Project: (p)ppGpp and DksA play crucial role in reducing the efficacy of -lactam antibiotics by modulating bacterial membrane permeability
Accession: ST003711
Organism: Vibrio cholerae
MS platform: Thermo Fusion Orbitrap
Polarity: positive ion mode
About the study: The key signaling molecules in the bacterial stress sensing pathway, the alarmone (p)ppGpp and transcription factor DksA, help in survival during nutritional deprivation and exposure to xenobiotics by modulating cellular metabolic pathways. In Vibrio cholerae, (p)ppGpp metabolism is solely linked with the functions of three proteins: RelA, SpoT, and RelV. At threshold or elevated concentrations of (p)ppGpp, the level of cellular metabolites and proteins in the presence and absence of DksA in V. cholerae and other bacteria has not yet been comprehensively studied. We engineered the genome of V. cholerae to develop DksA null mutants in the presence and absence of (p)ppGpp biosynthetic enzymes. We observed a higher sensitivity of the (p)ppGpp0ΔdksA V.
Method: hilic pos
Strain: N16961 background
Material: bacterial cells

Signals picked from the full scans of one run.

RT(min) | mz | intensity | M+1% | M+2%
5.65 | 158.9965 | 6.9e3 | - | -
5.65 | 142.0863 | 6.1e3 | - | -
5.68 | 159.1128 | 5.5e4 | - | -
5.68 | 204.1594 | 1.9e4 | - | -
5.68 | 174.1489 | 1.1e4 | - | -
5.68 | 84.0809 | 9.3e3 | - | -
5.68 | 143.9948 | 8.4e3 | - | -
5.68 | 112.0758 | 5.9e3 | - | -
5.71 | 270.8849 | 1.1e4 | - | -
5.71 | 248.8377 | 8.0e3 | - | -
5.71 | 73.0762 | 7.1e3 | - | -
5.71 | 344.8176 | 6.8e3 | - | -
5.71 | 346.8149 | 6.8e3 | - | -
5.71 | 304.7482 | 6.2e3 | - | -
5.71 | 372.9466 | 5.9e3 | - | -
5.71 | 209.1761 | 5.8e3 | - | -
5.71 | 382.6991 | 5.5e3 | - | -
5.74 | 146.1652 | 4.5e4 | - | -
5.74 | 296.0295 | 4.4e4 | - | -
5.74 | 184.1444 | 1.9e4 | - | -
5.74 | 316.9588 | 1.9e4 | - | -
5.74 | 166.1339 | 1.5e4 | - | -
5.74 | 318.7247 | 1.2e4 | - | -
5.74 | 224.7931 | 1.1e4 | - | -
5.74 | 302.7507 | 1.0e4 | - | -
5.74 | 437.6423 | 1.0e4 | - | -
5.74 | 376.6836 | 8.9e3 | - | -
5.74 | 392.8706 | 8.3e3 | - | -
5.74 | 374.6557 | 8.0e3 | - | -
5.74 | 185.0214 | 7.8e3 | - | -
5.74 | 384.6964 | 7.2e3 | - | -
5.74 | 511.5751 | 7.1e3 | - | -
5.74 | 622.4392 | 6.6e3 | - | -
5.74 | 172.1526 | 6.3e3 | - | -
5.74 | 320.7731 | 6.2e3 | - | -
5.74 | 357.2402 | 5.9e3 | - | -
5.74 | 270.8286 | 5.7e3 | - | -
5.74 | 160.1809 | 5.4e3 | - | -
5.77 | 213.2074 | 2.3e4 | - | -
5.77 | 314.9880 | 2.2e4 | - | -
5.77 | 242.7948 | 1.9e4 | - | -
5.77 | 227.2230 | 1.8e4 | - | -
5.77 | 300.7534 | 1.4e4 | - | -
5.77 | 244.7919 | 1.3e4 | - | -
5.77 | 246.8405 | 1.1e4 | - | -
5.77 | 112.1122 | 1.1e4 | - | -
5.77 | 299.0140 | 1.0e4 | - | -
5.77 | 316.7274 | 1.0e4 | - | -
5.77 | 145.0972 | 1.0e4 | - | -
5.77 | 213.9345 | 9.7e3 | - | -
5.77 | 112.9785 | 9.0e3 | - | -
5.77 | 296.9275 | 8.8e3 | - | -
5.77 | 388.9206 | 8.1e3 | - | -
5.77 | 694.3739 | 8.0e3 | - | -
5.77 | 172.9079 | 7.1e3 | - | -
5.77 | 326.8514 | 6.6e3 | - | -
5.77 | 282.7519 | 5.9e3 | - | -
5.77 | 320.7221 | 5.7e3 | - | -
5.77 | 156.1496 | 5.6e3 | - | -
5.77 | 343.2246 | 5.3e3 | - | -
5.80 | 206.0482 | 2.6e4 | - | -
5.80 | 98.9755 | 2.2e4 | - | -
5.80 | 534.2770 | 1.8e4 | - | -
5.80 | 199.1917 | 1.5e4 | - | -
5.80 | 154.0050 | 1.3e4 | - | -
5.80 | 228.8180 | 8.7e3 | - | -
5.80 | 217.1183 | 7.7e3 | - | -
5.80 | 264.2533 | 7.7e3 | - | -
5.80 | 400.6705 | 7.2e3 | - | -
5.80 | 676.4030 | 6.8e3 | - | -
5.80 | 217.1071 | 6.8e3 | - | -
5.80 | 244.2496 | 6.5e3 | - | -
5.80 | 124.9227 | 6.2e3 | - | -
5.80 | 237.9790 | 6.1e3 | - | -
5.80 | 116.1071 | 6.0e3 | - | -
5.80 | 315.2122 | 6.0e3 | - | -
5.80 | 382.6700 | 5.9e3 | - | -
5.80 | 537.1658 | 5.9e3 | - | -
5.80 | 396.7029 | 5.8e3 | - | -
5.80 | 254.9110 | 5.5e3 | - | -
5.80 | 462.8533 | 5.2e3 | - | -
5.83 | 196.9524 | 6.0e4 | - | -
5.83 | 120.9663 | 5.4e4 | - | -
5.83 | 294.9294 | 5.0e4 | - | -
5.83 | 122.9246 | 4.5e4 | - | -
5.83 | 96.9219 | 3.3e4 | - | -
5.83 | 316.9203 | 2.8e4 | - | -
5.83 | 104.9924 | 2.7e4 | - | -
5.83 | 180.9784 | 2.6e4 | - | -
5.83 | 278.9555 | 2.5e4 | - | -
5.83 | 332.8943 | 2.1e4 | - | -
5.83 | 174.1601 | 1.9e4 | - | -
5.83 | 220.9414 | 1.9e4 | - | -
5.83 | 202.9693 | 1.8e4 | - | -
5.83 | 220.9015 | 1.6e4 | - | -
5.83 | 184.0455 | 1.6e4 | - | -
5.83 | 141.0053 | 1.6e4 | - | -
5.83 | 124.0244 | 1.6e4 | - | -
5.83 | 463.2399 | 1.4e4 | - | -
5.83 | 199.0390 | 1.4e4 | - | -
5.83 | 278.9518 | 1.3e4 | - | -
5.83 | 362.1922 | 1.2e4 | - | -
5.83 | 226.8208 | 1.2e4 | - | -
5.83 | 183.0615 | 1.0e4 | - | -
5.83 | 204.9276 | 9.6e3 | - | -
5.83 | 268.8314 | 8.9e3 | - | -
5.83 | 376.6779 | 8.9e3 | - | -
5.83 | 200.9966 | 8.4e3 | - | -
5.83 | 392.9065 | 8.2e3 | - | -
5.83 | 115.0503 | 8.1e3 | - | -
5.83 | 271.8059 | 7.8e3 | - | -
5.83 | 433.2295 | 7.1e3 | - | -
5.83 | 117.1135 | 6.9e3 | - | -
5.83 | 235.1904 | 6.7e3 | - | -
5.83 | 221.1384 | 6.5e3 | - | -
5.83 | 177.0071 | 6.4e3 | - | -
5.83 | 269.2112 | 6.1e3 | - | -
5.86 | 141.1135 | 7.3e4 | - | -
5.86 | 236.1492 | 2.2e4 | - | -
5.86 | 332.1816 | 1.9e4 | - | -
5.86 | 129.1387 | 1.8e4 | - | -
5.86 | 172.0757 | 9.5e3 | - | -
5.86 | 204.2201 | 8.2e3 | - | -
5.86 | 429.2340 | 7.8e3 | - | -
5.86 | 308.7666 | 7.3e3 | - | -
5.86 | 517.2617 | 6.8e3 | - | -
5.86 | 144.1019 | 6.0e3 | - | -
5.86 | 250.8653 | 5.9e3 | - | -
5.86 | 326.7380 | 5.8e3 | - | -
5.89 | 160.9014 | 5.5e4 | - | -
5.89 | 178.8734 | 2.5e4 | - | -
5.89 | 251.9671 | 1.6e4 | - | -
5.89 | 168.8622 | 1.2e4 | - | -
5.89 | 262.9121 | 1.0e4 | - | -
5.89 | 310.7640 | 7.5e3 | - | -
5.89 | 89.0598 | 7.3e3 | - | -
5.89 | 323.0987 | 6.3e3 | - | -
5.89 | 303.1663 | 6.1e3 | - | -
5.89 | 359.9835 | 5.2e3 | - | -
5.92 | 786.1644 | 6.1e4 | 30 | -
5.92 | 223.1190 | 3.3e4 | - | -
5.92 | 335.0043 | 2.5e4 | - | -
5.92 | 259.0925 | 2.4e4 | - | -
5.92 | 824.1203 | 2.0e4 | - | -
5.92 | 348.1766 | 1.7e4 | - | -
5.92 | 96.9278 | 1.2e4 | - | -
5.92 | 107.0704 | 1.0e4 | - | -
5.92 | 144.9275 | 9.8e3 | - | -
5.92 | 337.0563 | 8.8e3 | - | -
5.92 | 162.8995 | 8.7e3 | - | -
5.92 | 250.1649 | 8.5e3 | - | -
5.92 | 389.2031 | 8.0e3 | - | -
5.92 | 324.7405 | 7.4e3 | - | -
5.92 | 257.2475 | 7.2e3 | - | -
5.95 | 161.0921 | 7.2e4 | - | -
5.95 | 139.0979 | 5.2e4 | - | -
5.95 | 231.0993 | 3.5e4 | - | -
5.95 | 163.0713 | 2.3e4 | - | -
5.95 | 398.7590 | 2.2e4 | - | -
5.95 | 344.0911 | 1.2e4 | - | -
5.95 | 304.1503 | 1.1e4 | - | -
5.95 | 299.1004 | 1.0e4 | - | -
5.95 | 356.1219 | 1.0e4 | - | -
5.95 | 85.0762 | 9.9e3 | - | -
5.95 | 248.1857 | 8.2e3 | - | -
5.95 | 250.8078 | 7.0e3 | - | -
5.95 | 218.1135 | 6.3e3 | - | -
5.95 | 134.0635 | 5.6e3 | - | -
5.95 | 86.0602 | 5.6e3 | - | -
5.98 | 768.1224 | 6.1e4 | 21 | -
5.98 | 322.8290 | 6.1e4 | - | -
5.98 | 232.9225 | 4.9e4 | - | -
5.98 | 194.9666 | 4.3e4 | - | -
5.98 | 318.1660 | 4.3e4 | - | -
5.98 | 306.8551 | 4.2e4 | - | -
5.98 | 357.0084 | 4.2e4 | - | -
5.98 | 148.0426 | 3.8e4 | - | -
5.98 | 392.9674 | 3.2e4 | - | -
5.98 | 284.8731 | 3.1e4 | - | -
5.98 | 359.0071 | 2.9e4 | - | -
5.98 | 324.8265 | 2.6e4 | - | -
5.98 | 308.8523 | 2.2e4 | - | -
5.98 | 380.7876 | 2.2e4 | - | -
5.98 | 394.9646 | 2.0e4 | - | -
5.98 | 806.0786 | 1.6e4 | - | -
5.98 | 392.9852 | 9.5e3 | - | -
5.98 | 306.3003 | 5.8e3 | - | -
6.01 | 276.1078 | 6.2e4 | - | -
6.01 | 401.0609 | 3.8e4 | - | -
6.01 | 117.1023 | 2.3e4 | - | -
6.01 | 740.0478 | 1.6e4 | - | -
6.01 | 220.0816 | 1.6e4 | - | -
6.01 | 375.1875 | 1.3e4 | - | -
6.01 | 354.0120 | 1.1e4 | - | -
6.01 | 250.0921 | 9.3e3 | - | -
6.04 | 668.0267 | 6.5e4 | - | -
6.04 | 625.1156 | 5.0e4 | - | -
6.04 | 560.0789 | 4.0e4 | - | -
6.04 | 380.1123 | 3.6e4 | - | -
6.04 | 923.7122 | 3.1e4 | - | -
